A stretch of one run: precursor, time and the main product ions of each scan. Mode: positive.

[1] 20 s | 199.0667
185.0216,100 109.0694,96 157.9977,94 126.9524,88
156.0526,88 197.0764,88 182.9646,79 163.9920,73
159.0174,65 114.0953,62

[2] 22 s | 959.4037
514.8591,100 524.0348,98 356.8367,96 801.8871,96
866.7739,96 450.9401,89 152.0316,87 336.0149,84
327.2663,82 786.9612,78

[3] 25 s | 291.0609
160.1357,100 142.1246,52 273.2164,48 185.8615,34
289.1293,30 161.1399,29 284.1227,27 102.0941,24
137.0005,23 140.1066,23

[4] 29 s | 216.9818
215.1255,100 215.0907,90 183.1397,59 193.2316,12

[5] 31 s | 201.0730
158.9612,100 189.0769,65 173.0774,58 182.9646,54
160.9657,44 128.9490,41 158.0077,30 199.1828,29
192.8859,5

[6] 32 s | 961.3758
498.0867,100 699.4180,83 427.8067,81 353.9327,77
579.8745,77 748.8183,74 658.0540,72 724.4751,68
853.2859,66 857.7797,64

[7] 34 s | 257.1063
255.2366,100 148.9821,83 255.0840,62 201.1846,58
184.9132,51 202.1229,46 181.1493,44 213.1247,44
128.9874,40 211.1681,40

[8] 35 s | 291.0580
160.1343,100 289.2919,34 273.2168,23 256.0480,21
150.8828,20 232.8945,18 196.9477,18 142.1279,16
165.1304,16 253.1932,15

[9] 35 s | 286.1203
118.0681,100 248.9865,91 251.2463,89 194.9948,79
212.9823,79 284.2134,74 125.0980,67 265.9273,65
187.9456,63 247.8949,49

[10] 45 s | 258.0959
111.9604,100 240.1481,90 111.0799,87 201.1818,77
204.9165,75 225.0295,75 95.0895,73 197.9208,63
168.1799,58 239.1499,38

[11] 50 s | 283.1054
248.1769,100 182.0986,81 196.1859,75 131.0067,74
199.9670,71 226.9591,68 186.8802,66 243.2264,66
281.1784,66 241.9184,65

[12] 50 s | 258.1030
229.0897,100 243.2388,80 256.2613,76 243.0340,73
169.9784,71 237.9327,62 181.1599,56

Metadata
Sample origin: Homo sapiens
MS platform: maXis
Sample: clinical group: healthy; material: skin swab; method: electrospray ionization (positive), C18 reverse phase, maXis Impact; extract: ethanol-water (1:1)
Project: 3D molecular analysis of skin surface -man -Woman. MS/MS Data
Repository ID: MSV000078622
